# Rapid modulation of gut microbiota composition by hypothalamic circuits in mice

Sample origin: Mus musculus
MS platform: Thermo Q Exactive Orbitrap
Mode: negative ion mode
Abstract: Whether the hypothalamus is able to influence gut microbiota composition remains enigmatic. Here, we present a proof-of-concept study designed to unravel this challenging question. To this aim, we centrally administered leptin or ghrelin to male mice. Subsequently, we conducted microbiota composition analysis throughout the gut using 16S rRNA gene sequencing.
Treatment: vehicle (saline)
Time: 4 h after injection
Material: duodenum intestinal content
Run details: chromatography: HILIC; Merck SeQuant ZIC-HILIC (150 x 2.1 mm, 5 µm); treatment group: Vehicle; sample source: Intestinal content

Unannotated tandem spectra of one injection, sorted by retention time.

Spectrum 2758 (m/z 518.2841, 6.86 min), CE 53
small, up to 25%: [70.9710 79.9579 80.9573 81.9620 82.9615 83.9531 83.9579 91.9923 108.9778 126.0046 263.3168]
large, over 25%: [81.9537 518.2877]

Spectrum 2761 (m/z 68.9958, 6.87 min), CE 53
large, over 25%: [51.3894 53.8152]

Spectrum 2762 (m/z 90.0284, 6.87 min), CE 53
large, over 25%: [50.0556 50.9276 51.0372 52.9136 53.9998 55.9989 60.0102 62.9181 66.0477 72.9358 75.9796 79.9733 90.0289]

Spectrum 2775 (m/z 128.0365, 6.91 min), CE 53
small, up to 25%: [71.0495 91.9922]
large, over 25%: [128.0368]

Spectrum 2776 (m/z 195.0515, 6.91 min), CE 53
small, up to 25%: [114.8267]
large, over 25%: [59.0138 91.9934 115.4420 182.2996]

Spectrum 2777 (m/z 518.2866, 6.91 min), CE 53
small, up to 25%: [79.9579 80.9660 82.9618 83.9532 83.9582 91.9884 91.9947 106.9817 108.9782 126.0047 146.1310 349.8729 487.1010]
large, over 25%: [81.9537 518.2891]

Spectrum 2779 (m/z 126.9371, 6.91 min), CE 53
large, over 25%: [61.8970 82.9467 91.9905 94.0362 101.1206]

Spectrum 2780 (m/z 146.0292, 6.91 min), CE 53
small, up to 25%: [50.8322 56.3221 69.5554 69.8053 71.3627 78.3449 79.3751]
large, over 25%: [91.9920]

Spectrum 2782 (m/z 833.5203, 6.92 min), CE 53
small, up to 25%: [88.0356 91.9938 96.9710 241.0139 255.2344 267.8456 279.2346 332.1256 833.5246]
large, over 25%: [78.9594]

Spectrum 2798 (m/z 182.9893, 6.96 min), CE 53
large, over 25%: [68.9958 112.9870]

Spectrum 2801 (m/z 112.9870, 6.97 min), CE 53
small, up to 25%: [91.9901 112.9870]
large, over 25%: [68.9958]

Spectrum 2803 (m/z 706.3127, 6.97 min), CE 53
small, up to 25%: [80.9657 91.9900 106.9824 124.0089 254.9942]
large, over 25%: [79.9578 514.2851]

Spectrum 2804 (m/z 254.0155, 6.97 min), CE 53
small, up to 25%: [50.9998 56.9961 79.9579 87.1246 91.9897 98.9752 186.1663 202.1621]
large, over 25%: [61.9884]

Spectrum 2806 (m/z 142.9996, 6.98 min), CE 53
large, over 25%: [53.3168 63.3225 64.7838 65.8581 70.4998 91.9909 114.0233 115.9425]

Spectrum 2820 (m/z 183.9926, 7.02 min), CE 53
small, up to 25%: [91.9909 112.9871 161.1501 169.2109]
large, over 25%: [68.9959 69.9992 113.9906]

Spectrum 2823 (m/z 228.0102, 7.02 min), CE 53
small, up to 25%: [66.0648 97.0971 119.0516 121.0310 130.0450 189.0573]
large, over 25%: [79.9578]

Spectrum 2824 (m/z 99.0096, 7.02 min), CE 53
small, up to 25%: [77.4674 85.9411 86.4026]
large, over 25%: [71.0140 91.9897]

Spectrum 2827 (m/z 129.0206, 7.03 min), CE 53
small, up to 25%: [59.9013 106.1109]
large, over 25%: [67.0189 84.9437]

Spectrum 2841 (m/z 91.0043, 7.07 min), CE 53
large, over 25%: [52.5996 60.0820 63.2057 72.1244]

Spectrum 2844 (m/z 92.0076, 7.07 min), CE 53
large, over 25%: [51.8729 59.7114 68.2586 80.1366 82.8219]

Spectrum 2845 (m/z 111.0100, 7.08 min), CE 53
small, up to 25%: [86.9128 91.9924]
large, over 25%: [55.0188 83.0143 111.0100]

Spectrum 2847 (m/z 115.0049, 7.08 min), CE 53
large, over 25%: [71.0141 85.3302 91.9920 109.8737]

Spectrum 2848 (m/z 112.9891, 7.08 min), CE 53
small, up to 25%: [112.9870]
large, over 25%: [68.9959]

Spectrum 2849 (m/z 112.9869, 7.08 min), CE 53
small, up to 25%: [112.9874]
large, over 25%: [68.9958]

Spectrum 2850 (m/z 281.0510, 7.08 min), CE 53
large, over 25%: [58.9066 67.0024 71.0140 89.0250 91.9891 91.9938 112.9895 158.0371 173.9562]

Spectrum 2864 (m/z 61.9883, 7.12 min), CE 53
large, over 25%: [61.9883]

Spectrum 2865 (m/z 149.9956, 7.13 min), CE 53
large, over 25%: [55.1698 74.0779 106.0067 134.2753 149.9962]

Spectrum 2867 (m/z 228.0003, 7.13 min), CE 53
large, over 25%: [72.0174 74.0870 79.9577 96.0798 112.9894 113.9928 186.0166]

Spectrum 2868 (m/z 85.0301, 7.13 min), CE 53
large, over 25%: [53.1488 53.4159 62.6986 72.4700 81.3509]

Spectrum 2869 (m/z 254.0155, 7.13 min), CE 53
small, up to 25%: [62.9855 91.9915]
large, over 25%: [61.9884]

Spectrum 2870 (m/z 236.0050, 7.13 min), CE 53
small, up to 25%: [71.9516 72.5204 79.9579 96.5258 119.6309 131.6446]
large, over 25%: [61.9883]

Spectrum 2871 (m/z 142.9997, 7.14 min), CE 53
large, over 25%: [51.4866 67.5499 67.5537 71.6262 87.0096 91.9896 91.9948 112.2231 133.3839]

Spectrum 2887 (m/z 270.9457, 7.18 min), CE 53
large, over 25%: [78.9193]

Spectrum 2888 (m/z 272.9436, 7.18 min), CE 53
large, over 25%: [80.9173]

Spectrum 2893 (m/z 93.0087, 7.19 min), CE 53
large, over 25%: [65.0146 83.8838 93.0104]

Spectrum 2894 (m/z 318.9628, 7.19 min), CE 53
small, up to 25%: [91.9919 126.9373 129.1305 174.9993 214.9733 216.0131]
large, over 25%: [82.9465]

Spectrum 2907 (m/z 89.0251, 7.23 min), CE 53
small, up to 25%: [69.0202 70.0015 71.0140 87.0096]
large, over 25%: [89.0252]

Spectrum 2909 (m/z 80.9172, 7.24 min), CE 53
large, over 25%: [80.9173]

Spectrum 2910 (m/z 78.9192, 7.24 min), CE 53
large, over 25%: [78.9193]

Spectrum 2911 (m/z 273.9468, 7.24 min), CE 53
large, over 25%: [80.9173]

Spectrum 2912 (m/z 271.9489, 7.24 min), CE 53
small, up to 25%: [80.9175]
large, over 25%: [78.9193]

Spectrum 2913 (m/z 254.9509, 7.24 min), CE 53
small, up to 25%: [59.0138 61.9883 87.0095 91.9934 115.0052 175.0253]
large, over 25%: [78.9193 80.9173]

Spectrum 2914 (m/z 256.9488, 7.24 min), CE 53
small, up to 25%: [78.9192 87.0094 91.9906 115.0053 175.0259]
large, over 25%: [80.9173]

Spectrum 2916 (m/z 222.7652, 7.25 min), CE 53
small, up to 25%: [53.9833 69.0583 86.0836 91.9918 100.9288 112.0004]
large, over 25%: [78.9193 80.9173 222.7657]

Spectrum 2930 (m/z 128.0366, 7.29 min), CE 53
small, up to 25%: [53.0061 91.9882 91.9926 99.0987]
large, over 25%: [128.0368]

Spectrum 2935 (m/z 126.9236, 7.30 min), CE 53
small, up to 25%: [82.9465 91.9929]
large, over 25%: [80.9173]

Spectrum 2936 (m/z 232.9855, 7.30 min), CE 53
large, over 25%: [80.9173]

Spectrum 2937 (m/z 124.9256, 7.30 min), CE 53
small, up to 25%: [91.9922 96.9613]
large, over 25%: [78.9192]

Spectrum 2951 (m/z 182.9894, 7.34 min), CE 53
small, up to 25%: [112.9871]
large, over 25%: [68.9958]

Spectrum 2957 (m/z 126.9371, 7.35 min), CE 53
small, up to 25%: [71.0147 91.9916]
large, over 25%: [80.9172 82.9466]

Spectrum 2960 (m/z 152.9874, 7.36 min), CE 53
small, up to 25%: [65.9498 78.9595 80.9657 108.9978 152.9870]
large, over 25%: [79.9577]

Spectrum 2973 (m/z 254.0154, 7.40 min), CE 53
large, over 25%: [61.9883]

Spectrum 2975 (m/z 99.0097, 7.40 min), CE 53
small, up to 25%: [50.8752 53.0033 55.4843 86.7329]
large, over 25%: [71.0139]

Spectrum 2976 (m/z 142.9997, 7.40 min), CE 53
large, over 25%: [53.0031 65.9988 91.9908 143.0003]

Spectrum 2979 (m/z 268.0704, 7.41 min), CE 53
small, up to 25%: [65.0145 65.9985 66.0178 67.0020 93.0233 109.0186 109.0251]
large, over 25%: [92.0262 93.0296 108.0216 126.0323 127.0362 135.0327 136.0367]

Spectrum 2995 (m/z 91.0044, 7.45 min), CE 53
large, over 25%: [50.2375 57.2259 71.8459]

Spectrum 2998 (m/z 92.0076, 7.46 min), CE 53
large, over 25%: [52.8057 53.0733 54.1327 54.3205 56.2313 79.7422]

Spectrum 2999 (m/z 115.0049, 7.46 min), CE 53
small, up to 25%: [65.9485 69.0360 91.9879]
large, over 25%: [71.0139 91.9942]

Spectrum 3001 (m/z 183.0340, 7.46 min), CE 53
small, up to 25%: [80.9656]
large, over 25%: [68.9958 112.9871]

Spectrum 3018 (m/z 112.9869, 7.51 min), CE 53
small, up to 25%: [112.9873]
large, over 25%: [68.9958]

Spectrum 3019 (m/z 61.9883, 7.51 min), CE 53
large, over 25%: [61.9883]

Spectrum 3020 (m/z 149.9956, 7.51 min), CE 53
large, over 25%: [76.9831 106.0056 141.0369 149.9958]

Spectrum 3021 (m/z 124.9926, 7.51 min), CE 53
small, up to 25%: [91.9931 94.9818 96.9609 106.9822]
large, over 25%: [79.9578 124.9928]
